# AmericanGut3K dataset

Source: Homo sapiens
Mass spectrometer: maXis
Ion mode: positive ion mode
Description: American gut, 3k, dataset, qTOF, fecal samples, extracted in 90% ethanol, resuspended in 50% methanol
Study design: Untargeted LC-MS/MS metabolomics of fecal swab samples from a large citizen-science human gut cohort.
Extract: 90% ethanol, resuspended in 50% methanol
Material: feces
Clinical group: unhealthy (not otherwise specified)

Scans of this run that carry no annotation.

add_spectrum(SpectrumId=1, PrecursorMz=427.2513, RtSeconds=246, peaks={427.2502: 100, 425.2873: 16, 425.2518: 11, 425.2094: 12, 424.7273: 4, 423.1916: 3, 409.2772: 3, 385.1435: 4, 365.1985: 4, 344.1828: 3, 327.7090: 3, 323.2010: 4, 301.1920: 8, 301.1628: 4, 300.1788: 5, 295.1678: 3, 256.1622: 3, 254.1814: 4, 217.1593: 3, 202.1559: 4, 193.1243: 3, 175.1326: 7, 172.1118: 4, 140.0762: 3, 121.0746: 4, 117.0907: 13, 97.0592: 3, 79.0544: 4})

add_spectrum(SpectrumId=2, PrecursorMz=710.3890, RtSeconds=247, peaks={710.3881: 100, 708.3732: 48, 707.4319: 9, 694.2380: 8, 586.3074: 24, 585.3138: 26, 578.3201: 8, 530.3284: 8, 524.3533: 9, 461.2157: 10, 460.2234: 43, 459.2142: 15, 422.2429: 8, 404.2115: 20, 399.1858: 8, 398.1924: 11, 388.1975: 8, 369.2388: 11, 366.1350: 8, 343.1675: 10, 339.1966: 8, 338.1662: 7, 327.1750: 9, 294.1312: 8, 293.1295: 11, 236.1022: 11, 180.1026: 20, 116.0681: 8})

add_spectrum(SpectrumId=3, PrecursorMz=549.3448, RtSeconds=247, peaks={549.3420: 100, 547.3636: 11, 546.3767: 3, 426.2715: 9, 425.2689: 22, 424.2598: 12, 302.1917: 4, 301.1887: 26, 300.1830: 100, 300.1393: 2, 299.1767: 65, 281.1657: 3, 272.1467: 3, 271.1446: 6, 241.1722: 6, 240.1622: 3, 239.1206: 2, 227.1534: 5, 226.1436: 4, 225.1402: 7, 221.1391: 4, 210.1145: 2, 133.0876: 5})

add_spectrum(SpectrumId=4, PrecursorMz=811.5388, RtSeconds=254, peaks={809.5165: 3, 408.2831: 8, 407.2792: 32, 406.2675: 24, 405.2643: 94, 389.2679: 13, 388.2571: 14, 387.2538: 49, 372.2603: 3, 371.2567: 13, 370.2467: 26, 369.2437: 100, 354.2515: 6, 353.2485: 22, 352.2365: 7, 351.2330: 23, 335.2373: 3, 333.2224: 5, 324.2415: 3, 323.2376: 14, 309.1861: 3, 305.2272: 3, 245.1547: 8, 243.1387: 4, 227.1437: 3, 199.1494: 2, 145.1017: 3, 125.0970: 3})

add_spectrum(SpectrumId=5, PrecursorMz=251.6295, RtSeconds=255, peaks={250.1180: 10, 249.1246: 55, 240.1191: 57, 240.0433: 9, 239.1021: 26, 232.1242: 11, 231.1139: 100, 230.0943: 20, 227.1278: 11, 222.1078: 46, 221.2484: 10, 221.0895: 10, 219.0728: 10, 212.0865: 12, 204.9796: 9, 201.0457: 9, 200.1107: 11, 199.1164: 12, 197.0472: 9, 191.1085: 10, 191.0944: 9, 187.1029: 10, 185.0896: 10, 153.0903: 9, 153.0245: 9, 150.0802: 10, 147.1170: 13, 110.9734: 9})

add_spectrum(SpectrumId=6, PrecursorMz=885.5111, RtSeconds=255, peaks={885.5117: 100, 883.4968: 8, 762.4268: 4, 761.4274: 9, 760.4302: 18, 637.3555: 2, 636.3492: 8, 635.3471: 21, 511.2758: 3, 510.2603: 9, 509.2546: 5, 508.2439: 4, 485.2790: 2, 483.2865: 4, 481.2636: 3, 480.3535: 3, 480.2641: 2, 479.3486: 14, 479.2669: 2, 479.2302: 3, 478.3358: 3, 477.3231: 3, 468.2504: 3, 443.2133: 3, 427.2416: 7, 405.2644: 3, 344.1660: 7, 343.1700: 23})

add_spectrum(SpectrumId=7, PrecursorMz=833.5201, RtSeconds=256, peaks={833.5170: 8, 831.4993: 10, 628.3755: 3, 627.8782: 3, 627.3754: 2, 431.2677: 3, 430.2603: 9, 429.2603: 29, 428.2493: 24, 427.2470: 100, 424.3096: 4, 423.2943: 2, 408.2861: 2, 407.2798: 5, 389.2685: 3, 369.2469: 3, 353.2478: 5, 351.2306: 2})

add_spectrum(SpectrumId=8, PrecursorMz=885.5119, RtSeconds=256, peaks={885.5132: 100, 883.4973: 8, 882.4684: 3, 762.4290: 3, 761.4288: 9, 760.4327: 26, 636.3484: 10, 635.3436: 30, 633.3352: 2, 511.2662: 7, 510.2639: 14, 509.2527: 4, 483.2727: 6, 480.3574: 2, 480.2537: 2, 479.3504: 9, 479.1895: 2, 443.3302: 2, 443.2813: 3, 427.2425: 5, 425.2718: 2, 378.2164: 2, 344.1633: 3, 343.1664: 20, 297.1888: 2, 225.1403: 2, 180.1018: 2, 133.1024: 3})

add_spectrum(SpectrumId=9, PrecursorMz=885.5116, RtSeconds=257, peaks={885.5108: 100, 883.5032: 8, 762.4359: 3, 761.4311: 9, 760.4275: 24, 637.3505: 4, 636.3533: 11, 635.3443: 27, 617.3391: 3, 561.3214: 3, 511.2601: 3, 510.2539: 9, 509.2505: 6, 508.2511: 4, 492.2702: 2, 483.2692: 5, 481.3613: 3, 480.3524: 5, 479.3516: 11, 461.3448: 3, 443.3289: 5, 443.2783: 4, 405.2624: 3, 362.1893: 2, 344.1730: 4, 343.1664: 14, 316.1925: 2, 131.0845: 3})

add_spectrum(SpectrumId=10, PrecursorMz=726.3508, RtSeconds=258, peaks={726.3495: 100, 724.4128: 8, 724.3304: 14, 599.2612: 6, 595.3506: 5, 593.3318: 6, 471.2943: 6, 471.2719: 5, 470.2765: 6, 461.2249: 7, 434.1762: 10, 420.1905: 10, 416.1646: 7, 378.1834: 14, 375.1476: 7, 374.1492: 31, 345.1813: 8, 322.2091: 6, 313.1237: 10, 295.1097: 10, 290.1606: 7, 289.1632: 8, 271.1405: 6, 253.0969: 9, 218.1086: 6, 180.1030: 6, 166.0856: 7, 133.0891: 6})

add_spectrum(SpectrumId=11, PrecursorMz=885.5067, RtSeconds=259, peaks={885.5112: 100, 883.4955: 12, 882.4632: 3, 809.6431: 2, 761.4336: 8, 760.4227: 19, 636.3484: 9, 635.3459: 24, 633.3298: 3, 595.3527: 3, 561.3094: 2, 511.2692: 4, 510.2675: 11, 485.2843: 2, 485.2404: 2, 479.3521: 7, 470.2614: 2, 469.2516: 2, 468.2460: 4, 463.3129: 2, 461.3325: 2, 461.2137: 3, 427.2530: 2, 344.1720: 9, 343.1673: 22, 284.1428: 2, 273.1478: 3, 81.0340: 3})

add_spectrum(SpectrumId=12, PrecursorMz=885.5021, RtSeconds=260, peaks={885.5124: 100, 883.4974: 20, 881.4960: 3, 762.4287: 5, 761.4325: 10, 760.4278: 19, 760.3572: 3, 759.4180: 3, 637.3370: 2, 636.3521: 8, 635.3470: 21, 634.3337: 4, 561.2979: 3, 545.3580: 2, 511.2512: 2, 510.2644: 8, 509.2474: 2, 481.2272: 2, 480.3306: 3, 468.2503: 3, 344.1727: 4, 343.1673: 31, 343.1319: 3, 283.1450: 4, 283.0494: 2, 254.1438: 2, 177.0872: 2, 81.0345: 2})

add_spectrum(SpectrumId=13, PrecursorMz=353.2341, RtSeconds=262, peaks={353.2301: 100, 335.2396: 16, 327.2267: 6, 324.1961: 7, 311.1959: 5, 303.1853: 6, 292.1210: 5, 283.2053: 7, 277.1911: 6, 275.1630: 10, 274.1937: 6, 273.1864: 5, 259.1738: 8, 243.1825: 6, 229.1657: 6, 225.1606: 6, 211.1561: 9, 205.1215: 6, 185.1297: 6, 175.1483: 9, 163.0581: 8, 159.1166: 7, 144.0762: 6, 143.0867: 6, 127.0556: 6, 125.0971: 12, 109.0986: 6, 96.0868: 9})

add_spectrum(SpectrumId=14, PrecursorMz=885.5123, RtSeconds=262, peaks={885.5131: 100, 883.4900: 8, 883.4235: 2, 881.4802: 3, 761.4307: 10, 760.4268: 25, 759.4189: 2, 758.4172: 3, 637.3435: 2, 636.3469: 8, 635.3467: 21, 511.2553: 2, 510.2641: 8, 509.2421: 5, 502.2934: 2, 481.2567: 3, 469.2456: 2, 468.2579: 6, 450.2444: 2, 436.2350: 2, 428.2725: 2, 424.2595: 3, 411.2502: 3, 344.1686: 2, 343.1677: 21, 333.2259: 3, 325.1534: 3, 117.0692: 2})

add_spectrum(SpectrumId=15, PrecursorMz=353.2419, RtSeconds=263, peaks={340.1824: 57, 335.2319: 100, 332.2058: 44, 325.1406: 49, 317.2183: 44, 295.2032: 43, 283.2067: 49, 266.2101: 42, 257.1951: 43, 243.1784: 71, 237.0770: 44, 235.1172: 46, 223.0908: 42, 201.0902: 40, 179.1426: 44, 179.0879: 78, 171.1287: 57, 166.1227: 42, 165.1297: 68, 161.0993: 49, 157.1323: 39, 157.1019: 56, 131.0860: 43, 129.1029: 38, 128.0626: 43, 125.0939: 68, 105.0719: 46, 99.0823: 43})

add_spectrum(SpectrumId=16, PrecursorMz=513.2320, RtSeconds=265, peaks={513.2307: 100, 511.3912: 4, 511.3318: 5, 511.2563: 6, 511.2031: 5, 510.3518: 5, 497.3402: 7, 459.3040: 4, 453.2101: 11, 393.1931: 12, 386.1857: 4, 374.8717: 5, 321.1715: 4, 277.2072: 5, 268.1932: 4, 259.1703: 6, 233.1708: 6, 191.1441: 6, 189.1170: 7, 179.1452: 4, 175.1294: 4, 147.1176: 4, 137.0982: 4, 135.1160: 6, 131.0714: 12, 126.0927: 4, 121.0726: 4, 91.0540: 4})

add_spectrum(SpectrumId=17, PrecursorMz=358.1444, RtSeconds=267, peaks={358.1486: 19, 356.2702: 6, 355.2000: 5, 339.6852: 6, 337.9549: 6, 329.2300: 5, 264.1039: 11, 253.1083: 12, 252.1014: 60, 227.0743: 7, 210.1591: 5, 204.1363: 6, 199.0387: 6, 180.0440: 7, 176.0221: 6, 170.9994: 5, 164.1483: 5, 164.0722: 5, 158.0617: 100, 149.1201: 5, 148.0418: 6, 137.0228: 5, 132.0572: 6, 131.0848: 9, 117.0712: 9, 116.0623: 7, 107.0486: 18, 91.0577: 7})

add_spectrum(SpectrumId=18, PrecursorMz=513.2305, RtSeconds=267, peaks={513.2283: 100, 511.3445: 9, 511.3038: 11, 511.2573: 20, 510.6939: 6, 510.3566: 7, 505.0375: 7, 499.7525: 6, 496.3209: 10, 454.2115: 11, 453.2117: 12, 414.3037: 12, 391.2272: 9, 373.2727: 7, 313.1381: 8, 269.1662: 7, 223.1756: 6, 213.1306: 9, 191.1434: 21, 171.1177: 7, 157.1013: 7, 147.1172: 8, 145.1061: 7, 131.0878: 11, 131.0700: 9, 120.0813: 10, 102.0688: 10, 87.0452: 9})

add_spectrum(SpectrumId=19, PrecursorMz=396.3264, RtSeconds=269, peaks={396.3260: 100, 394.3192: 5, 394.2857: 3, 394.2072: 4, 385.7591: 3, 385.1765: 3, 370.8573: 3, 364.1773: 3, 357.2791: 3, 356.9992: 3, 345.2039: 3, 315.0929: 4, 289.1485: 4, 281.1892: 3, 277.1404: 6, 276.1507: 3, 229.1281: 3, 217.1241: 4, 211.8078: 3, 207.1160: 3, 206.1952: 4, 205.0944: 4, 189.0731: 3, 185.1042: 4, 176.1146: 3, 173.1344: 4, 170.1971: 3, 166.0931: 4})

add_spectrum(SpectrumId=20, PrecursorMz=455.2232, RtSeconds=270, peaks={455.2239: 100, 453.2426: 25, 453.1793: 10, 437.3439: 11, 435.3075: 9, 417.1610: 10, 408.1235: 10, 406.3004: 16, 406.1422: 10, 395.2043: 15, 391.1385: 10, 379.1252: 9, 373.6801: 8, 370.2194: 9, 356.2794: 11, 336.1727: 12, 335.1737: 19, 332.1754: 11, 330.1306: 47, 287.1147: 10, 275.1725: 10, 197.1416: 9, 194.0676: 9, 193.1256: 11, 178.0383: 9, 133.0996: 13, 131.0841: 13, 123.1146: 13})

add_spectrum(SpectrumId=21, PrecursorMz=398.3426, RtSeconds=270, peaks={398.3420: 100, 396.3261: 4})

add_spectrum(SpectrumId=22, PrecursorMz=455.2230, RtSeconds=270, peaks={455.2271: 100, 453.3233: 8, 453.2393: 18, 452.7720: 8, 445.6760: 9, 437.2729: 11, 407.3068: 12, 395.2413: 11, 395.2007: 16, 368.1322: 8, 330.1342: 27, 326.1618: 11, 295.2073: 12, 270.1018: 8, 264.0948: 10, 246.0789: 23, 245.1519: 11, 217.1030: 10, 202.0542: 8, 193.1580: 19, 185.1313: 8, 151.1372: 8, 145.1025: 12, 143.0772: 8, 126.0935: 12, 119.0803: 14, 83.0518: 9, 80.0566: 8})

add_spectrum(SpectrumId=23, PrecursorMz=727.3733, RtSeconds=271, peaks={727.3687: 100, 694.3941: 17, 612.2962: 14, 604.2863: 16, 603.2899: 35, 602.2798: 33, 593.3353: 19, 585.2781: 15, 584.2767: 14, 584.2476: 13, 478.2120: 31, 477.2032: 73, 475.1832: 14, 468.2505: 13, 444.2565: 13, 417.2279: 22, 408.1486: 14, 389.1812: 14, 367.2248: 15, 343.1694: 31, 300.1604: 13, 270.1355: 17, 266.1120: 17, 261.1378: 14, 259.1746: 20, 156.1040: 15, 138.0959: 14, 133.0836: 30})

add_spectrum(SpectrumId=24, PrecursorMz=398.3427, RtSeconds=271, peaks={398.3422: 100, 396.3279: 1})

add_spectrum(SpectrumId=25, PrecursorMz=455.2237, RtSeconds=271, peaks={455.2227: 100, 453.3350: 17, 453.2932: 10, 453.2469: 18, 452.2994: 17, 424.1409: 10, 411.1502: 12, 406.1804: 13, 398.3255: 10, 395.2158: 14, 385.2691: 10, 364.0378: 10, 353.1171: 10, 345.1826: 10, 335.1949: 10, 333.1533: 10, 329.2295: 14, 314.1319: 12, 296.1147: 10, 291.1788: 12, 270.1983: 11, 253.1365: 15, 209.1139: 10, 147.1190: 11, 139.0866: 10, 138.0492: 9, 133.1027: 12, 126.0892: 12})

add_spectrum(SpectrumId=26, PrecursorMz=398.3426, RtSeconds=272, peaks={398.3426: 100, 396.3310: 1})

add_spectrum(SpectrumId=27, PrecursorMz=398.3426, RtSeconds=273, peaks={398.3430: 100, 396.3301: 1})

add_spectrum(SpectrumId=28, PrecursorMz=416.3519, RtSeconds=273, peaks={416.3505: 100, 414.3410: 6, 401.3255: 3, 399.3421: 3, 399.2814: 3, 398.3388: 11, 388.1895: 3, 354.2232: 4, 354.1990: 3, 338.0161: 3, 332.2038: 4, 326.2500: 3, 317.2433: 4, 309.1508: 3, 293.1868: 3, 273.2229: 9, 259.1454: 3, 245.1312: 4, 211.1547: 3, 187.1748: 3, 185.0338: 4, 172.0823: 3, 161.1349: 8, 145.0987: 5, 134.1023: 3, 133.0996: 9, 127.0926: 3, 126.0941: 4})

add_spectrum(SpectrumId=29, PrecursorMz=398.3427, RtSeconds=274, peaks={398.3427: 100, 396.3246: 1})

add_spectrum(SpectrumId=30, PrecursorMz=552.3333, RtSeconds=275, peaks={552.3360: 100, 550.3491: 13, 549.3694: 9, 535.3326: 10, 534.3201: 40, 471.3146: 9, 457.2867: 9, 369.2379: 17, 364.8366: 9, 355.2641: 8, 351.2413: 10, 333.2186: 8, 323.2490: 10, 314.1311: 7, 309.2144: 11, 303.1605: 7, 300.1794: 11, 227.1467: 8, 211.1456: 12, 195.1126: 8, 183.0325: 9, 166.0878: 23, 163.1118: 11, 141.0685: 7, 136.0785: 8, 125.0963: 16, 121.0669: 13, 120.0826: 23})

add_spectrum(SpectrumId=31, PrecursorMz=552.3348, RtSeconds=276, peaks={552.3345: 100, 550.3450: 29, 549.3622: 18, 534.3249: 59, 532.7568: 11, 531.3715: 11, 519.3356: 12, 488.3315: 25, 426.1964: 11, 420.2265: 20, 369.2388: 31, 352.2461: 14, 351.2343: 18, 334.1174: 12, 333.2116: 16, 309.1849: 11, 300.1821: 14, 293.1958: 13, 245.1552: 18, 239.1406: 11, 227.1496: 15, 213.1355: 12, 185.1005: 12, 166.0885: 32, 150.0610: 14, 145.1051: 14, 133.0850: 20, 120.0824: 35})

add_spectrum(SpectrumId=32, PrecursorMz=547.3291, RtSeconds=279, peaks={547.3261: 91, 545.3348: 13, 527.2402: 3, 471.1485: 3, 425.2739: 3, 424.2493: 4, 423.2466: 27, 422.2449: 100, 421.2352: 7, 420.2234: 3, 362.2250: 9, 348.2086: 4, 335.1998: 3, 334.1919: 7, 319.1684: 4, 318.1638: 4, 279.1266: 3, 277.1550: 3, 274.1762: 3, 271.1487: 4, 256.1499: 6, 255.1508: 50, 237.1484: 3, 212.1368: 5, 211.1244: 4, 197.1045: 3, 160.0852: 3, 143.1077: 3})

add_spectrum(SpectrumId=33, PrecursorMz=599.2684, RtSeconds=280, peaks={599.2695: 100, 597.3976: 6, 597.3494: 8, 597.2583: 7, 596.4701: 9, 596.3446: 6, 540.2425: 10, 539.2462: 13, 539.1520: 6, 511.5963: 5, 481.2562: 6, 479.2188: 5, 472.2424: 5, 470.2650: 8, 346.1942: 6, 303.1576: 5, 301.0950: 5, 217.1988: 5, 217.1613: 17, 203.1507: 7, 184.1682: 5, 180.1000: 10, 177.1104: 6, 169.1273: 8, 148.1140: 5, 138.1302: 5, 131.0894: 8, 130.0756: 6})

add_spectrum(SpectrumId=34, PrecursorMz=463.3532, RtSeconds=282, peaks={463.3542: 100, 461.3122: 24, 460.3170: 11, 447.3025: 10, 446.3436: 13, 445.3350: 26, 443.2117: 11, 429.0778: 8, 428.3155: 13, 427.3284: 11, 384.6587: 9, 371.2574: 10, 325.2520: 11, 284.2161: 12, 243.1385: 9, 222.1410: 7, 215.1845: 10, 212.1098: 7, 187.1469: 14, 161.1343: 8, 159.1166: 11, 157.0987: 12, 148.1239: 11, 147.1189: 40, 146.0308: 8, 121.1047: 12, 119.0839: 11, 105.0653: 14})

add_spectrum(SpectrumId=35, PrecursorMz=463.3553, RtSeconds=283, peaks={463.3516: 100, 461.3328: 24, 460.3055: 17, 446.3458: 8, 446.3238: 6, 445.3445: 17, 445.2891: 6, 430.3152: 5, 429.3105: 8, 428.3030: 5, 427.2851: 8, 413.3052: 5, 336.2358: 5, 327.2512: 5, 327.2159: 8, 325.2531: 9, 323.2760: 7, 245.1508: 5, 235.1488: 5, 223.1598: 6, 215.1844: 5, 161.1317: 8, 153.0866: 5, 135.1190: 7, 133.0837: 5, 121.1008: 5, 119.0963: 5, 105.0678: 10})

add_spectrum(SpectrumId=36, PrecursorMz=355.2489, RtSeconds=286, peaks={355.2491: 100, 353.2477: 4, 353.1798: 5, 348.1718: 9, 345.1518: 8, 338.1405: 5, 335.1827: 4, 295.1451: 4, 260.1642: 4, 253.0339: 5, 241.0978: 5, 238.1017: 5, 235.1754: 9, 217.1001: 4, 215.1834: 4, 213.0602: 5, 212.0041: 5, 199.0430: 14, 197.1068: 4, 193.1276: 5, 182.1149: 4, 177.1646: 4, 171.0117: 10, 161.1345: 4, 145.0993: 4, 121.1017: 11, 117.0676: 4, 115.0539: 4})

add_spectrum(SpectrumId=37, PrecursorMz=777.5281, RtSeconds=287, peaks={583.2517: 2, 392.2866: 5, 391.2825: 24, 390.2720: 25, 389.2696: 100, 388.2569: 5, 387.2536: 7, 374.2779: 6, 373.2724: 20, 371.2594: 3, 369.2436: 9, 356.2648: 3, 355.2631: 5, 353.2531: 4, 337.2538: 3, 328.2751: 3, 327.2696: 15, 309.2639: 3, 215.1803: 4})

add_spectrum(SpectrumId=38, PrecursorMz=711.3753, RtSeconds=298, peaks={711.3824: 100, 709.4619: 23, 709.4413: 18, 709.3434: 20, 708.4023: 21, 629.9884: 16, 587.2936: 16, 586.2920: 94, 569.2961: 22, 568.2830: 24, 563.6119: 18, 474.2456: 16, 463.2116: 17, 462.2193: 17, 461.2076: 93, 443.1968: 34, 415.2865: 21, 413.2683: 25, 410.2404: 29, 409.2402: 24, 402.1877: 18, 401.1801: 24, 341.1689: 24, 299.1414: 25, 283.1460: 16, 199.1504: 16, 187.9872: 17, 152.0734: 18})

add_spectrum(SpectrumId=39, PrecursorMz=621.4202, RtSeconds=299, peaks={621.4162: 100, 558.0165: 25, 540.0060: 45, 477.9916: 20, 475.9927: 25, 457.9933: 8, 455.9854: 21, 415.9720: 11, 413.9780: 21, 393.9703: 27, 351.9586: 13, 331.9537: 27, 329.9622: 10, 311.9465: 8, 291.9450: 12, 290.9243: 10, 289.9431: 17, 287.9459: 14, 285.9509: 7, 274.9345: 10, 269.9380: 8, 267.9410: 12, 248.9174: 9, 247.9346: 23, 246.9232: 13, 245.9408: 21, 243.9391: 19, 228.9122: 8})

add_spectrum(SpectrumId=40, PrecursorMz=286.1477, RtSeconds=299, peaks={286.1441: 100, 284.3009: 3, 273.8308: 3, 267.1442: 2, 258.1550: 4, 250.1291: 2, 245.1402: 3, 243.1380: 6, 225.0951: 2, 217.0925: 2, 209.1273: 3, 202.0590: 21, 201.0557: 66, 199.0674: 3, 173.0581: 6, 171.0436: 18, 170.0664: 3, 159.0417: 3, 155.0636: 3, 151.0974: 6, 139.0032: 3, 135.0448: 27, 134.0118: 2, 131.0838: 4, 117.0649: 3, 115.0525: 7, 113.9642: 2, 106.0759: 3})

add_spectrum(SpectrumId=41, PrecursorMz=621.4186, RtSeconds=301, peaks={621.4191: 100, 558.0214: 13, 541.0052: 4, 540.0063: 31, 477.9891: 9, 475.9926: 8, 455.9866: 10, 413.9767: 10, 393.9681: 10, 351.9624: 8, 331.9536: 8, 329.9599: 7, 291.9430: 5, 290.9252: 7, 289.9467: 6, 287.9505: 7, 285.9498: 4, 274.9341: 4, 269.9388: 7, 267.9421: 7, 265.9459: 3, 247.9311: 8, 246.9228: 5, 245.9364: 10, 243.9407: 6, 241.9435: 3, 227.9295: 4, 212.9168: 4})

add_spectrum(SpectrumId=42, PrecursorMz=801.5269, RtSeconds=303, peaks={801.5350: 2, 431.2813: 3, 415.2762: 5, 414.2701: 20, 413.2672: 91, 412.2547: 29, 411.2514: 100, 408.3130: 6, 392.2861: 4, 391.2836: 15, 389.2761: 3, 374.2790: 4, 373.2751: 9, 371.2547: 3, 356.2711: 3, 355.2651: 7, 309.2601: 3})

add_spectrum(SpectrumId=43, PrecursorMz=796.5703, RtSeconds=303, peaks={414.2683: 4, 413.2684: 63, 412.2518: 17, 411.2507: 85, 410.2533: 3, 409.3199: 13, 408.3117: 41, 407.2987: 3, 406.2977: 8, 392.2887: 25, 391.2856: 100, 390.2692: 7, 389.2697: 32, 375.2805: 4, 374.2761: 14, 373.2751: 47, 372.2625: 5, 371.2585: 22, 357.2786: 4, 356.2705: 11, 355.2634: 30, 353.2511: 8, 337.2533: 13, 325.2516: 12, 310.2648: 6, 309.2598: 21, 225.1664: 3, 145.0994: 6})

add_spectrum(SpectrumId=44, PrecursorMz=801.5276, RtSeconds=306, peaks={801.5239: 2, 799.5112: 6, 414.2699: 3, 413.2649: 14, 412.2553: 26, 411.2514: 100, 408.3094: 3, 406.2965: 2, 371.2585: 3})

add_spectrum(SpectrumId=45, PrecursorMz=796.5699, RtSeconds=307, peaks={603.3804: 2, 445.2278: 2, 426.2541: 5, 413.2651: 5, 412.2540: 19, 411.2509: 100, 408.3101: 8, 407.2991: 11, 406.2960: 37, 391.2827: 3, 390.2743: 6, 389.2696: 22, 373.2712: 4, 372.2624: 9, 371.2587: 33, 355.2643: 4, 353.2479: 5, 337.2534: 2, 326.2561: 3, 325.2540: 11})

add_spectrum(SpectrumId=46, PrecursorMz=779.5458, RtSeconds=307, peaks={763.5506: 7, 745.5399: 3, 391.2801: 8, 390.2730: 28, 389.2693: 100, 374.2774: 13, 373.2739: 62, 372.2628: 28, 371.2589: 99, 356.2670: 14, 355.2640: 63, 354.2521: 4, 353.2491: 18, 338.2563: 9, 337.2539: 41, 335.2380: 7, 326.2570: 10, 325.2537: 45, 319.2429: 6, 307.2435: 5, 279.2119: 4, 229.1598: 4, 213.1651: 8, 211.1495: 3, 199.1488: 5, 159.1181: 3, 147.1177: 9, 145.1022: 4})

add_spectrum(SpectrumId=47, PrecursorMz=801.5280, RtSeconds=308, peaks={801.5223: 2, 799.5127: 3, 605.3972: 3, 604.8926: 3, 604.3893: 4, 603.3846: 3, 447.2420: 2, 445.2273: 3, 426.2552: 3, 414.2710: 9, 413.2662: 40, 412.2542: 27, 411.2517: 100, 409.3149: 10, 408.3110: 28, 407.2986: 2, 406.2948: 2, 373.2740: 7, 372.2614: 3, 371.2597: 3, 356.2661: 4, 355.2644: 16, 338.2571: 2, 337.2537: 9})

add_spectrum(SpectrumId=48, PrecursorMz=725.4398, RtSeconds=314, peaks={723.3247: 9, 668.4350: 2, 663.2655: 3, 524.7439: 2, 430.2774: 3, 430.2403: 4, 429.2373: 3, 415.2628: 4, 414.2685: 28, 413.2675: 100, 412.2519: 4, 412.2057: 3, 411.2492: 21, 411.1953: 8, 409.3117: 4, 338.2570: 2, 337.2535: 2, 336.2281: 3, 335.2169: 7, 335.1628: 2, 320.2480: 3, 284.1875: 2, 283.8413: 2, 281.1720: 2, 241.2041: 2, 202.1346: 2, 150.1336: 2, 117.0722: 2})

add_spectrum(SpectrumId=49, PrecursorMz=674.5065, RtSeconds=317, peaks={674.5009: 100, 671.6828: 8, 671.3299: 7, 671.2971: 7, 658.4739: 7, 657.4698: 17, 657.4084: 9, 575.0279: 6, 569.3362: 7, 498.3043: 6, 495.2704: 8, 451.1877: 6, 421.2197: 7, 335.2069: 7, 313.1774: 7, 265.1647: 6, 251.2109: 8, 233.1706: 14, 211.1470: 11, 191.0849: 6, 180.1062: 10, 175.1326: 20, 159.1055: 6, 133.0907: 8, 131.0727: 28, 124.0892: 6, 117.0932: 42, 89.0619: 7})

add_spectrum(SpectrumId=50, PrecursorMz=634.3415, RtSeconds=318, peaks={632.3964: 13, 579.2888: 28, 559.2759: 75, 557.2972: 82, 519.2650: 20, 497.2902: 22, 437.2592: 19, 377.2375: 18, 331.1957: 25, 321.1235: 15, 319.2203: 13, 319.1908: 20, 302.1702: 13, 260.1717: 14, 259.1688: 29, 258.1896: 21, 257.1914: 95, 239.1771: 15, 199.1498: 100, 195.1217: 12, 183.1188: 13, 173.1356: 14, 159.1152: 17, 156.0892: 13, 145.0962: 13, 143.0845: 12, 119.0893: 14, 117.0704: 14})

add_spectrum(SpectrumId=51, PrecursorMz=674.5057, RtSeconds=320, peaks={674.4969: 100, 671.4317: 20, 657.4751: 87, 628.2713: 19, 627.3544: 19, 553.5206: 18, 485.2862: 21, 480.2864: 20, 438.2534: 18, 380.9524: 22, 318.3013: 18, 305.2011: 25, 291.2191: 19, 259.1990: 22, 257.2007: 18, 233.1757: 40, 229.1294: 28, 183.0990: 21, 175.1322: 75, 169.1024: 24, 147.0558: 20, 146.0884: 22, 133.0824: 27, 131.0738: 31, 118.0998: 24, 117.0914: 47, 113.0998: 25, 89.0631: 39})
